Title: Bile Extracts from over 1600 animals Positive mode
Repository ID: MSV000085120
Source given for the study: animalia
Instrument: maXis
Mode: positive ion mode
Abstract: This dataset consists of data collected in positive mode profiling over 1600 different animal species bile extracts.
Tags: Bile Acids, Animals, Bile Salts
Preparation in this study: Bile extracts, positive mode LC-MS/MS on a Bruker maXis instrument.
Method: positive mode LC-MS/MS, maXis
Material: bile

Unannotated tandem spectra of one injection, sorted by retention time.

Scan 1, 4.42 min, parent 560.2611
126.0258: 5%, 169.9902: 4%, 208.0687: 3%, 263.1174: 5%, 337.2512: 5%, 506.2146: 3%, 524.2005: 3%, 542.2538: 4%, 558.2399: 8%, 560.2610: 100%

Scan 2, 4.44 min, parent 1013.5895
208.0624: 14%, 337.2552: 14%, 338.2590: 9%, 462.2633: 37%, 463.2472: 11%, 480.2807: 100%, 481.2837: 27%, 482.2766: 14%, 498.2859: 17%, 520.2640: 9%

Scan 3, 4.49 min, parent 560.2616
97.1019: 3%, 142.9372: 4%, 169.9890: 3%, 211.1562: 3%, 225.9786: 6%, 241.1946: 4%, 255.2137: 7%, 504.3149: 3%, 558.2412: 8%, 560.2649: 100%

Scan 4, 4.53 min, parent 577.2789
520.2066: 7%, 520.2450: 7%, 536.2278: 29%, 537.2390: 8%, 538.1624: 12%, 538.2456: 100%, 539.2579: 13%, 554.2382: 19%, 555.2427: 10%, 556.2662: 20%

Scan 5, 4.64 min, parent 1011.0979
464.2817: 100%, 465.2844: 32%, 482.2907: 40%, 483.2954: 13%, 500.3047: 15%, 504.2719: 10%, 522.2839: 90%, 523.2902: 32%, 524.2850: 10%, 999.6078: 9%

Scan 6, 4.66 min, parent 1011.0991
464.2825: 92%, 465.2838: 28%, 482.2921: 39%, 483.2964: 11%, 500.3052: 16%, 504.2784: 10%, 522.2843: 100%, 523.2900: 29%, 524.2831: 8%, 999.6086: 8%

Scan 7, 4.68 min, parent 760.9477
464.2800: 100%, 465.2843: 31%, 466.2769: 9%, 482.2912: 12%, 486.2650: 29%, 487.2667: 8%, 504.2725: 32%, 505.2684: 8%, 522.2851: 69%, 523.2867: 18%

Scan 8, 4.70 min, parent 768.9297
464.2825: 100%, 465.2808: 28%, 466.2798: 8%, 482.2932: 7%, 486.2675: 15%, 502.2302: 8%, 504.2704: 15%, 522.2852: 44%, 523.2900: 14%, 544.2753: 5%

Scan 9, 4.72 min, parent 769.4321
464.2801: 100%, 465.2880: 40%, 466.2796: 14%, 482.3032: 10%, 486.2677: 20%, 502.2299: 10%, 504.2698: 26%, 505.2841: 13%, 522.2844: 78%, 523.2817: 18%

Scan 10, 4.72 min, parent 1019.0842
464.2822: 48%, 465.2854: 17%, 482.2935: 20%, 483.2903: 6%, 500.3049: 8%, 504.2790: 10%, 522.2855: 100%, 523.2897: 20%, 524.2885: 6%, 544.2750: 5%

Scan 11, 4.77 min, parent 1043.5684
464.2855: 19%, 504.2775: 15%, 522.2833: 82%, 523.2609: 20%, 523.2957: 33%, 544.1641: 11%, 544.2698: 100%, 545.2703: 68%, 546.2794: 16%, 1043.5769: 17%

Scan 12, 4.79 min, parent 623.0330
331.9510: 14%, 393.9696: 25%, 413.9691: 18%, 455.9879: 22%, 475.9933: 26%, 477.9891: 42%, 540.0056: 98%, 541.0074: 15%, 558.0170: 34%, 623.0314: 100%

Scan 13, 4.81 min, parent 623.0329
393.9709: 28%, 413.9723: 14%, 415.9739: 19%, 455.9870: 20%, 475.9917: 25%, 477.9901: 43%, 540.0051: 100%, 541.0078: 12%, 558.0140: 33%, 623.0314: 95%

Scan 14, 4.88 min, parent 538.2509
148.0078: 13%, 201.1839: 5%, 255.2205: 13%, 459.3033: 6%, 475.3360: 6%, 502.1676: 6%, 502.2469: 19%, 520.2210: 15%, 520.2451: 15%, 538.2518: 100%

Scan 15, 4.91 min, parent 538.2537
148.0053: 11%, 255.1955: 7%, 459.3180: 7%, 484.2684: 7%, 502.0895: 6%, 502.2058: 16%, 502.2491: 14%, 503.2546: 9%, 520.2355: 22%, 538.2472: 100%

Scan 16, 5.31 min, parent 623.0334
393.9693: 21%, 413.9725: 19%, 415.9671: 12%, 455.9857: 18%, 475.9947: 24%, 477.9895: 42%, 540.0063: 100%, 541.0100: 16%, 558.0153: 34%, 623.0305: 80%

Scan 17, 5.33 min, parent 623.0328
393.9696: 19%, 413.9760: 15%, 415.9699: 18%, 455.9867: 20%, 475.9933: 23%, 477.9913: 39%, 540.0054: 100%, 541.0078: 15%, 558.0164: 35%, 623.0289: 89%

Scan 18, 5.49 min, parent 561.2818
133.1037: 6%, 142.9018: 4%, 142.9404: 100%, 148.0043: 25%, 149.1332: 4%, 160.9554: 4%, 441.3244: 8%, 442.3376: 4%, 528.3203: 18%, 561.2809: 45%

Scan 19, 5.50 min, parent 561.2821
140.0699: 4%, 142.9406: 100%, 145.1024: 4%, 148.0058: 15%, 160.9508: 7%, 189.1647: 4%, 441.3289: 10%, 528.2555: 5%, 528.3104: 16%, 561.2806: 44%

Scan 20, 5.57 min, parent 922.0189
104.1146: 6%, 134.9658: 8%, 135.0045: 6%, 220.9334: 7%, 303.1469: 5%, 922.0096: 100%

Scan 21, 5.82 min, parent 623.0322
331.9537: 13%, 393.9640: 20%, 415.9701: 13%, 455.9874: 23%, 475.9893: 24%, 477.9876: 44%, 540.0061: 100%, 541.0101: 13%, 558.0170: 36%, 623.0330: 97%

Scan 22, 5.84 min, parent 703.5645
125.0962: 3%, 184.0290: 6%, 184.0747: 100%, 185.0744: 11%, 279.9326: 3%, 498.2439: 6%, 643.8731: 3%, 644.0112: 33%, 644.9988: 3%, 685.5648: 3%

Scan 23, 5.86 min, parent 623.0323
331.9544: 14%, 393.9687: 25%, 413.9759: 17%, 415.9677: 16%, 455.9893: 16%, 475.9973: 23%, 477.9923: 34%, 540.0063: 100%, 558.0185: 27%, 623.0339: 91%

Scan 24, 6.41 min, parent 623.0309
331.9562: 16%, 393.9724: 22%, 415.9716: 17%, 455.9922: 21%, 475.9930: 22%, 477.9882: 45%, 540.0054: 99%, 541.0063: 17%, 558.0167: 41%, 623.0305: 100%

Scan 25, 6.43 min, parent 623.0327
331.9523: 14%, 393.9713: 19%, 413.9765: 15%, 415.9684: 16%, 455.9863: 26%, 475.9955: 22%, 477.9913: 39%, 540.0065: 96%, 558.0131: 27%, 623.0317: 100%

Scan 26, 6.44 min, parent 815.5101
146.9898: 1%, 184.0758: 8%, 185.0800: 1%, 215.0541: 1%, 226.9542: 1%, 264.2641: 1%, 292.2283: 1%, 487.2815: 1%, 546.3283: 1%, 815.5141: 100%

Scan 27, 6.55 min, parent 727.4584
134.9996: 4%, 146.9808: 6%, 184.0721: 7%, 264.2679: 3%, 265.2622: 3%, 542.4822: 12%, 543.5040: 6%, 666.4860: 8%, 667.5026: 4%, 727.4655: 100%

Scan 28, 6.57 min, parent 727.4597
146.9884: 7%, 184.0762: 10%, 264.2686: 8%, 542.4873: 17%, 543.4716: 6%, 592.2612: 6%, 666.4924: 13%, 667.4814: 11%, 725.5515: 8%, 727.4578: 100%

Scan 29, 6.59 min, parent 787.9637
144.0676: 21%, 184.0732: 50%, 186.0764: 66%, 204.0878: 100%, 274.0920: 55%, 292.1064: 24%, 292.3047: 21%, 366.1381: 35%, 576.5746: 31%, 785.4893: 18%

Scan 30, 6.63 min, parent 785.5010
138.0572: 16%, 184.0738: 34%, 186.0793: 58%, 204.0869: 82%, 264.2730: 19%, 274.0901: 47%, 292.2991: 100%, 310.3110: 19%, 576.5688: 30%, 785.4927: 53%

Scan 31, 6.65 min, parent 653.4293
158.9624: 44%, 184.0718: 100%, 200.9543: 47%, 310.9110: 55%, 522.0204: 45%

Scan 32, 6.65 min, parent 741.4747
156.0678: 5%, 175.0377: 6%, 184.0736: 8%, 204.0575: 6%, 262.9236: 6%, 264.2747: 8%, 351.0056: 6%, 378.9380: 5%, 496.7996: 5%, 741.4676: 100%

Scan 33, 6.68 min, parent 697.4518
125.0085: 5%, 184.0765: 17%, 315.1909: 5%, 523.2426: 6%, 697.4461: 100%

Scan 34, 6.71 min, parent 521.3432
104.1074: 7%, 127.0195: 4%, 148.0063: 7%, 150.1352: 4%, 184.0728: 47%, 188.0693: 5%, 211.0239: 4%, 243.1283: 9%, 250.9531: 4%, 521.3429: 100%

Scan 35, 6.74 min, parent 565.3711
167.0514: 6%, 184.0736: 5%, 201.1088: 5%, 226.9590: 10%, 310.3167: 5%, 388.3143: 8%, 535.4022: 5%, 565.3740: 100%

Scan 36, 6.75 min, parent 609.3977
134.9984: 6%, 142.9357: 5%, 170.0881: 5%, 184.0725: 5%, 200.9550: 11%, 249.1603: 4%, 346.1703: 5%, 609.3961: 100%

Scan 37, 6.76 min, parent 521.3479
104.1113: 14%, 125.0020: 5%, 148.0060: 8%, 184.0753: 37%, 228.9086: 5%, 486.2703: 8%, 521.3427: 100%

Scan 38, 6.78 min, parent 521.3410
104.1077: 12%, 146.9794: 6%, 148.0058: 8%, 184.0723: 63%, 238.1145: 6%, 259.1100: 9%, 264.2646: 6%, 486.2573: 6%, 506.3690: 7%, 521.3446: 100%

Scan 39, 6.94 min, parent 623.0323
331.9539: 14%, 393.9703: 19%, 413.9770: 15%, 415.9744: 16%, 455.9896: 21%, 475.9962: 19%, 477.9890: 45%, 540.0070: 100%, 558.0164: 32%, 623.0316: 78%

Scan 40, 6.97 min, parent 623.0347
331.9547: 16%, 393.9680: 29%, 413.9752: 22%, 415.9627: 17%, 455.9834: 21%, 475.9957: 27%, 477.9890: 44%, 540.0062: 99%, 558.0126: 41%, 623.0291: 100%

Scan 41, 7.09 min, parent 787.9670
144.0666: 15%, 184.0729: 57%, 186.0767: 44%, 204.0879: 100%, 205.0919: 12%, 274.0900: 57%, 292.2958: 32%, 366.1386: 33%, 576.5691: 28%, 577.5645: 13%

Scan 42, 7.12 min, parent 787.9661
126.0575: 20%, 138.0543: 16%, 184.0733: 62%, 186.0770: 61%, 204.0879: 100%, 274.0928: 49%, 292.2962: 54%, 293.3008: 17%, 366.1378: 49%, 576.5563: 37%

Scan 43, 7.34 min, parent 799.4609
184.0726: 100%, 200.9645: 6%, 204.0917: 17%, 226.9513: 7%, 264.2728: 5%, 274.0930: 8%, 292.2857: 33%, 293.3098: 9%, 314.0863: 10%, 730.2437: 7%

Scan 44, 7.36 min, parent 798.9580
144.0595: 8%, 184.0739: 100%, 204.0828: 14%, 264.2705: 21%, 280.2898: 6%, 292.3016: 33%, 293.3004: 11%, 366.1384: 7%, 576.5822: 8%, 712.2277: 13%

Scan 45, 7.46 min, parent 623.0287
331.9561: 20%, 393.9675: 28%, 413.9765: 22%, 415.9749: 17%, 455.9827: 20%, 475.9928: 29%, 477.9875: 48%, 540.0031: 100%, 558.0137: 39%, 623.0319: 90%

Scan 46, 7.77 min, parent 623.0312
331.9546: 14%, 393.9683: 18%, 413.9788: 9%, 415.9733: 13%, 455.9896: 17%, 475.9939: 24%, 477.9914: 26%, 540.0080: 96%, 558.0158: 36%, 623.0329: 100%

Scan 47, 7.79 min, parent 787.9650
126.0567: 19%, 184.0749: 100%, 186.0746: 49%, 204.0885: 74%, 274.0895: 30%, 292.1020: 10%, 292.2979: 25%, 366.1352: 23%, 367.1506: 10%, 576.5559: 17%

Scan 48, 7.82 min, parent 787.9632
126.0593: 7%, 184.0751: 100%, 186.0772: 27%, 204.0880: 57%, 205.0933: 7%, 264.2721: 7%, 274.0933: 22%, 292.3017: 21%, 366.1378: 11%, 576.5663: 10%

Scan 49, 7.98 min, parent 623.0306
351.9633: 17%, 393.9647: 24%, 413.9792: 17%, 415.9712: 28%, 455.9878: 18%, 475.9937: 38%, 477.9913: 41%, 540.0064: 99%, 558.0169: 38%, 623.0312: 100%

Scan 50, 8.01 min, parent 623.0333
331.9551: 16%, 393.9734: 30%, 413.9729: 17%, 415.9701: 18%, 455.9875: 20%, 475.9987: 18%, 477.9885: 37%, 540.0082: 100%, 558.0175: 46%, 623.0326: 75%

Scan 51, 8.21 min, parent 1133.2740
167.0594: 12%, 226.9542: 40%, 239.0984: 10%, 299.0542: 20%, 300.0509: 15%, 355.0691: 18%, 429.0801: 12%, 430.0968: 16%, 835.6709: 13%, 1133.2653: 100%

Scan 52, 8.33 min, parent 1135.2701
158.9663: 6%, 200.9479: 5%, 226.9520: 14%, 264.2498: 5%, 270.9501: 4%, 355.0770: 4%, 592.8179: 5%, 660.8042: 4%, 1133.2762: 87%, 1135.2778: 100%

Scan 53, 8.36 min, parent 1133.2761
135.0050: 9%, 158.9547: 10%, 200.9395: 6%, 200.9585: 7%, 226.9511: 27%, 299.0549: 7%, 355.0491: 6%, 355.0751: 10%, 429.0864: 8%, 1133.2755: 100%

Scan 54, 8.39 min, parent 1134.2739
158.9637: 9%, 225.0484: 5%, 226.9547: 12%, 239.0900: 6%, 240.0811: 5%, 270.9749: 5%, 355.0704: 9%, 357.0578: 4%, 536.8342: 5%, 1134.2827: 100%

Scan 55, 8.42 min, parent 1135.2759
158.9652: 6%, 226.9532: 17%, 327.2254: 3%, 336.9349: 4%, 462.8705: 5%, 592.8038: 4%, 843.2950: 3%, 1132.9645: 3%, 1133.2784: 83%, 1135.2804: 100%

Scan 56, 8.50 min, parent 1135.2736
158.9615: 3%, 200.9471: 3%, 216.9291: 3%, 226.9518: 12%, 357.0739: 3%, 359.0188: 3%, 430.8867: 3%, 1133.0328: 6%, 1133.2789: 85%, 1135.2795: 100%

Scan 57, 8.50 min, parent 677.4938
114.0986: 4%, 158.9694: 10%, 200.9530: 100%, 226.9422: 4%, 232.9846: 3%, 270.9738: 6%, 336.9163: 10%, 392.2431: 4%, 484.8563: 4%, 677.4897: 68%

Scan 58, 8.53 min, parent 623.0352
226.9525: 20%, 413.9676: 20%, 415.9721: 23%, 455.9903: 26%, 475.9890: 30%, 477.9896: 35%, 540.0044: 98%, 541.0109: 20%, 558.0121: 27%, 623.0338: 100%

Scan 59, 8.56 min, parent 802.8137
132.9867: 7%, 135.0000: 14%, 158.9636: 7%, 184.0143: 8%, 184.0761: 100%, 185.0769: 4%, 200.9548: 23%, 216.9182: 5%, 226.9498: 20%, 472.8839: 5%

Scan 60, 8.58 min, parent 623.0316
331.9562: 19%, 353.9561: 16%, 393.9698: 30%, 415.9706: 15%, 455.9867: 23%, 475.9998: 16%, 477.9839: 37%, 540.0074: 75%, 558.0218: 31%, 623.0317: 100%

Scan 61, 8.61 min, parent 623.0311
393.9651: 15%, 413.9793: 12%, 415.9695: 19%, 455.9844: 27%, 457.9820: 12%, 475.9939: 24%, 477.9806: 36%, 540.0072: 100%, 558.0116: 34%, 623.0352: 64%

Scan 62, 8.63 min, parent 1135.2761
158.9639: 6%, 226.9264: 2%, 226.9552: 13%, 299.0631: 5%, 357.0641: 2%, 362.9226: 5%, 429.0829: 2%, 431.0890: 2%, 1133.2769: 89%, 1135.2815: 100%

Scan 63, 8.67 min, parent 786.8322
158.9685: 5%, 174.9575: 7%, 184.0339: 6%, 184.0743: 100%, 185.0735: 8%, 200.9566: 4%, 226.9501: 12%, 242.9410: 7%, 310.9219: 14%, 378.9149: 10%

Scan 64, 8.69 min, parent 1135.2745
158.9625: 3%, 200.9515: 3%, 216.9230: 4%, 226.9546: 12%, 240.0979: 3%, 241.1040: 3%, 357.0727: 3%, 1133.0317: 4%, 1133.2761: 97%, 1135.2786: 100%

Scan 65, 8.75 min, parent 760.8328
158.9624: 17%, 184.0741: 100%, 200.9503: 16%, 216.9252: 32%, 226.9114: 10%, 226.9518: 61%, 352.9097: 13%, 354.8862: 9%, 362.9221: 7%, 421.8952: 7%

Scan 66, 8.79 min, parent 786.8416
158.9667: 14%, 174.9552: 9%, 184.0740: 100%, 185.0750: 8%, 200.9545: 26%, 226.9501: 12%, 242.9402: 11%, 310.9265: 17%, 378.8787: 8%, 446.8972: 6%

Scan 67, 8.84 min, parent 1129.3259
200.9515: 33%, 226.9519: 73%, 239.0950: 100%, 299.0663: 61%, 355.0246: 31%, 355.0710: 97%, 359.0280: 30%, 415.0420: 30%, 429.0799: 38%, 430.9099: 31%

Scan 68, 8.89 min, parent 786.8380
158.9645: 12%, 184.0735: 100%, 200.9478: 17%, 226.9530: 32%, 242.9379: 11%, 244.9734: 18%, 270.9739: 10%, 310.9272: 20%, 378.8751: 11%, 378.9196: 17%

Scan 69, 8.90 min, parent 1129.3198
158.9657: 36%, 226.9510: 100%, 239.0978: 71%, 299.0590: 80%, 355.0640: 91%, 356.0587: 38%, 357.0674: 31%, 359.0160: 30%, 429.0855: 41%, 503.1078: 34%

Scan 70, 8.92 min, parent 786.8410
158.9700: 8%, 184.0744: 100%, 186.0839: 8%, 200.9530: 29%, 226.9495: 32%, 242.9400: 9%, 244.9806: 9%, 310.9235: 10%, 378.9188: 25%, 784.1666: 11%

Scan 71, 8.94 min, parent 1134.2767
200.9545: 3%, 226.9546: 18%, 239.0995: 5%, 294.9415: 3%, 356.0730: 4%, 362.9256: 3%, 429.0806: 4%, 430.0939: 3%, 556.8282: 3%, 1134.2809: 100%

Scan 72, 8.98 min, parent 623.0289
158.9613: 24%, 216.9194: 33%, 393.9672: 23%, 413.9771: 26%, 415.9861: 21%, 475.9849: 25%, 477.9945: 41%, 540.0025: 100%, 558.0161: 28%, 623.0339: 64%

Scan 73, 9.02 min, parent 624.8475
158.9644: 6%, 216.9239: 18%, 226.9523: 12%, 393.9706: 5%, 415.9745: 5%, 455.9908: 5%, 477.9900: 7%, 540.0090: 14%, 622.0267: 100%, 623.0262: 18%

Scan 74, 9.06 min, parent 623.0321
200.9479: 27%, 216.9193: 51%, 226.9469: 31%, 393.9741: 35%, 455.9835: 32%, 475.9998: 25%, 477.9882: 46%, 540.0105: 100%, 558.0108: 31%, 623.0288: 72%

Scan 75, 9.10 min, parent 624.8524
200.9534: 6%, 216.9217: 11%, 226.9498: 13%, 455.9948: 5%, 475.9901: 5%, 477.9623: 5%, 477.9848: 7%, 540.0021: 13%, 622.0258: 100%, 623.0303: 21%

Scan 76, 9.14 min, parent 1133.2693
158.9663: 7%, 225.0379: 7%, 226.9483: 15%, 239.0956: 16%, 240.0924: 5%, 299.0600: 11%, 355.0681: 9%, 429.0821: 6%, 430.0891: 5%, 1133.2749: 100%

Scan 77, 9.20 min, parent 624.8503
158.9669: 8%, 216.9228: 10%, 226.9459: 12%, 393.9301: 5%, 477.9908: 7%, 540.0015: 14%, 621.8649: 6%, 622.0223: 100%, 622.9810: 6%, 623.0306: 23%

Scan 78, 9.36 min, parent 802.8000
158.9673: 13%, 184.0764: 15%, 200.9544: 36%, 216.9210: 14%, 226.9498: 100%, 227.9537: 9%, 270.9754: 24%, 326.8905: 8%, 362.9276: 12%, 394.8885: 13%

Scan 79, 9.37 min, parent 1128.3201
167.0602: 41%, 225.0450: 88%, 226.9530: 77%, 239.0929: 77%, 240.0973: 35%, 299.0633: 60%, 355.0677: 100%, 359.0313: 45%, 429.0922: 56%, 430.0828: 41%

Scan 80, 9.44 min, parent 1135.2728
158.9663: 3%, 200.9482: 3%, 216.9252: 3%, 226.9528: 23%, 239.0986: 6%, 299.0616: 5%, 356.0709: 4%, 357.0677: 5%, 1133.2677: 93%, 1135.2782: 100%

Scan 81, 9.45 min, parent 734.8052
158.9644: 16%, 184.0783: 16%, 190.9174: 9%, 200.9542: 74%, 216.9191: 12%, 226.9493: 100%, 260.9468: 10%, 270.9804: 11%, 294.9351: 8%, 342.8682: 10%

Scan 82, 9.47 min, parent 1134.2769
226.9510: 15%, 239.0936: 12%, 299.0615: 10%, 355.0691: 9%, 356.0713: 7%, 357.0660: 10%, 359.0293: 7%, 429.0889: 6%, 430.0822: 5%, 1134.2781: 100%

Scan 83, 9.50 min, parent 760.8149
158.9595: 28%, 200.9550: 20%, 216.9209: 41%, 218.9150: 14%, 226.9514: 100%, 227.9566: 9%, 352.8940: 10%, 362.9276: 14%, 420.8594: 8%, 430.9247: 9%

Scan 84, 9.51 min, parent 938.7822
200.9546: 21%, 226.9179: 10%, 226.9508: 100%, 270.9800: 12%, 294.9415: 10%, 336.9143: 15%, 352.8941: 8%, 362.9184: 18%, 430.9210: 21%, 566.8652: 9%

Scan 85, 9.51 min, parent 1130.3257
158.9644: 39%, 225.0446: 39%, 226.9551: 95%, 239.0947: 95%, 240.0943: 36%, 299.0656: 95%, 355.0663: 100%, 356.0719: 38%, 420.8893: 34%, 429.0844: 73%

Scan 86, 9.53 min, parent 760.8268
158.9655: 16%, 184.0744: 13%, 200.9561: 16%, 216.9238: 63%, 218.9174: 15%, 226.9487: 100%, 336.9135: 8%, 352.9010: 15%, 354.8951: 8%, 362.9232: 9%

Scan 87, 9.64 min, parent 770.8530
135.0035: 6%, 158.9671: 22%, 200.9436: 7%, 216.9252: 9%, 226.9507: 100%, 227.9545: 4%, 268.9372: 5%, 294.9375: 11%, 362.9216: 14%, 430.9138: 10%

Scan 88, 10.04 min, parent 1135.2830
158.9675: 6%, 226.9496: 17%, 239.0979: 8%, 241.0980: 6%, 299.0636: 6%, 357.0691: 8%, 362.9311: 6%, 429.0747: 6%, 1133.2729: 93%, 1135.2812: 100%

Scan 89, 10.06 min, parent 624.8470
158.9639: 32%, 200.9469: 8%, 216.9200: 37%, 218.9187: 16%, 226.9503: 50%, 352.8968: 8%, 478.0021: 8%, 540.0071: 24%, 622.0314: 100%, 623.0349: 20%

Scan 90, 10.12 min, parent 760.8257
158.9650: 25%, 200.9540: 19%, 216.9245: 51%, 218.9187: 10%, 226.9536: 100%, 336.9300: 8%, 352.9033: 9%, 354.8877: 7%, 362.9352: 8%, 420.8899: 10%

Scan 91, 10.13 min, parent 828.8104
158.9650: 24%, 200.9514: 15%, 216.9061: 14%, 216.9295: 26%, 218.9199: 18%, 226.9524: 100%, 294.9389: 9%, 352.8974: 24%, 362.9013: 11%, 420.8876: 13%

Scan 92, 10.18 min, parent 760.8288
158.9645: 22%, 200.9522: 28%, 216.9228: 46%, 218.9188: 10%, 226.9537: 100%, 352.9022: 19%, 354.8886: 8%, 362.9335: 11%, 420.8730: 7%, 430.9166: 9%

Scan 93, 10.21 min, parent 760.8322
158.9678: 17%, 184.0715: 8%, 200.9474: 8%, 216.9239: 38%, 226.9524: 100%, 286.9741: 5%, 294.9340: 8%, 352.8952: 12%, 362.9229: 8%, 420.8823: 7%

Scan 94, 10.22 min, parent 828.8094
158.9667: 21%, 200.9521: 23%, 216.9241: 50%, 218.9209: 21%, 226.9517: 100%, 270.9738: 14%, 294.9403: 9%, 336.9177: 6%, 352.8916: 18%, 420.8816: 19%

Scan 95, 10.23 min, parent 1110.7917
158.9655: 19%, 226.9531: 100%, 270.9781: 12%, 299.0564: 11%, 359.0285: 11%, 362.9259: 41%, 430.9105: 45%, 498.9023: 22%, 566.8964: 31%, 634.8955: 9%

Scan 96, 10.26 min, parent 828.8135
135.0082: 7%, 158.9644: 14%, 200.9526: 27%, 216.9215: 33%, 218.9128: 10%, 226.9524: 100%, 270.9792: 7%, 352.8930: 26%, 362.9302: 16%, 420.8860: 9%

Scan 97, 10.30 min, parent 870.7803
158.9628: 20%, 200.9351: 9%, 200.9533: 8%, 216.9253: 10%, 226.9521: 100%, 294.9402: 14%, 336.9093: 8%, 362.9277: 23%, 394.8828: 11%, 430.9153: 21%

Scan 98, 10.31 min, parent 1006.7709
135.0046: 10%, 158.9625: 18%, 216.9250: 14%, 226.9528: 100%, 294.9396: 18%, 352.8947: 11%, 362.9294: 31%, 404.9198: 10%, 430.9087: 19%, 498.8504: 10%

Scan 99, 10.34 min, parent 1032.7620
200.9518: 20%, 226.9525: 100%, 336.9329: 15%, 362.9137: 15%, 420.8831: 26%, 430.9076: 11%, 488.8641: 24%, 556.8463: 15%, 624.8414: 14%, 692.8301: 11%

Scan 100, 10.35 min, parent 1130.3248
158.9655: 28%, 225.0459: 22%, 226.9538: 76%, 239.0929: 74%, 299.0627: 100%, 355.0691: 61%, 359.0244: 25%, 429.0842: 52%, 430.0937: 22%, 430.9089: 27%

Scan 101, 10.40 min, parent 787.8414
158.9648: 27%, 174.9543: 13%, 200.9550: 29%, 216.9190: 10%, 226.9517: 100%, 243.9370: 28%, 244.9812: 14%, 294.9484: 9%, 311.0170: 9%, 362.9298: 13%

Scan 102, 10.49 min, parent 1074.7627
135.0026: 19%, 158.9636: 14%, 226.9499: 100%, 270.9789: 21%, 362.9232: 42%, 412.8642: 11%, 430.9142: 23%, 498.9079: 12%, 532.9012: 9%, 566.8960: 10%

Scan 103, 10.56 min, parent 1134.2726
158.9673: 9%, 225.0478: 8%, 226.9525: 42%, 239.0934: 10%, 299.0597: 8%, 355.0684: 10%, 356.0636: 9%, 429.0857: 11%, 431.0826: 10%, 1134.2772: 100%

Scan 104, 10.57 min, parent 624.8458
158.9660: 22%, 200.9534: 9%, 216.9233: 56%, 218.9188: 8%, 226.9492: 51%, 455.9737: 8%, 539.9993: 10%, 558.0220: 8%, 622.0250: 100%, 623.0402: 14%

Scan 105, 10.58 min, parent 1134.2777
158.9686: 9%, 226.9541: 42%, 239.0976: 14%, 355.0698: 13%, 356.0756: 10%, 357.0690: 8%, 430.9101: 9%, 431.0831: 9%, 556.8469: 8%, 1134.2733: 100%

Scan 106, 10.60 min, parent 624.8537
158.9644: 29%, 200.9510: 15%, 216.9220: 25%, 226.9496: 41%, 331.9517: 8%, 455.9883: 9%, 540.0007: 17%, 558.0037: 6%, 622.0309: 100%, 623.0327: 24%

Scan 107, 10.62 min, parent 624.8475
158.9626: 12%, 200.9498: 14%, 216.9240: 33%, 226.9509: 60%, 311.2950: 10%, 540.0064: 17%, 558.0033: 10%, 621.9360: 8%, 622.0272: 100%, 623.0143: 21%

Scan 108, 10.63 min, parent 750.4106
216.9199: 7%, 226.9518: 18%, 270.9785: 10%, 709.2366: 7%, 709.2784: 8%, 709.3770: 100%, 710.3795: 44%, 711.3818: 65%, 712.3794: 17%, 750.4014: 8%

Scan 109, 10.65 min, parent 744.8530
135.0055: 22%, 158.9660: 21%, 200.9516: 100%, 216.9276: 8%, 226.9466: 29%, 270.9822: 41%, 336.9141: 21%, 404.9136: 14%, 406.9580: 8%, 430.9185: 8%

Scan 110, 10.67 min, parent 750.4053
158.9634: 5%, 216.9242: 7%, 226.9511: 16%, 693.3555: 6%, 709.2359: 7%, 709.3844: 100%, 710.3825: 52%, 711.3833: 62%, 712.3815: 17%, 750.4038: 6%

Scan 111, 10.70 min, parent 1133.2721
225.0442: 12%, 226.9541: 34%, 239.0934: 17%, 299.0638: 11%, 355.0695: 17%, 359.0396: 9%, 362.9235: 13%, 420.8857: 8%, 429.0894: 16%, 1133.2770: 100%

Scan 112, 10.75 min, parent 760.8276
158.9664: 20%, 200.9552: 19%, 216.9243: 33%, 218.9123: 15%, 226.9513: 100%, 286.9757: 7%, 294.9406: 11%, 352.9003: 18%, 362.9086: 7%, 420.8905: 9%

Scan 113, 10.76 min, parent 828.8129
158.9685: 22%, 200.9487: 13%, 216.9244: 47%, 218.9254: 17%, 226.9529: 100%, 336.9225: 10%, 352.8907: 22%, 420.8881: 14%, 430.9012: 12%, 488.8633: 14%

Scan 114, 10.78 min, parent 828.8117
158.9666: 18%, 200.9504: 17%, 216.9250: 34%, 218.9201: 10%, 226.9531: 100%, 227.9603: 13%, 294.9289: 14%, 352.9003: 17%, 362.9281: 19%, 420.8926: 12%

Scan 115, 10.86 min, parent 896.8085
158.9659: 16%, 216.9243: 49%, 218.9166: 13%, 226.9492: 100%, 294.9387: 10%, 352.8944: 10%, 354.8893: 10%, 362.9277: 31%, 420.8670: 11%, 430.9188: 18%

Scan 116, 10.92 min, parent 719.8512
135.0058: 16%, 158.9613: 17%, 176.0562: 12%, 200.9543: 27%, 226.9523: 100%, 243.9364: 15%, 270.9749: 7%, 294.9438: 6%, 310.9191: 7%, 447.9101: 7%

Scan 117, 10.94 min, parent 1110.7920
158.9680: 14%, 226.9506: 100%, 294.9381: 27%, 362.9239: 57%, 430.8803: 31%, 430.9171: 74%, 498.8925: 39%, 566.8887: 42%, 634.8600: 12%, 702.8690: 17%

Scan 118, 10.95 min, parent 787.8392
158.9631: 20%, 184.0767: 14%, 200.9535: 14%, 226.9522: 100%, 243.9439: 14%, 244.9772: 11%, 270.9733: 14%, 312.0330: 10%, 378.9136: 10%, 430.9143: 13%
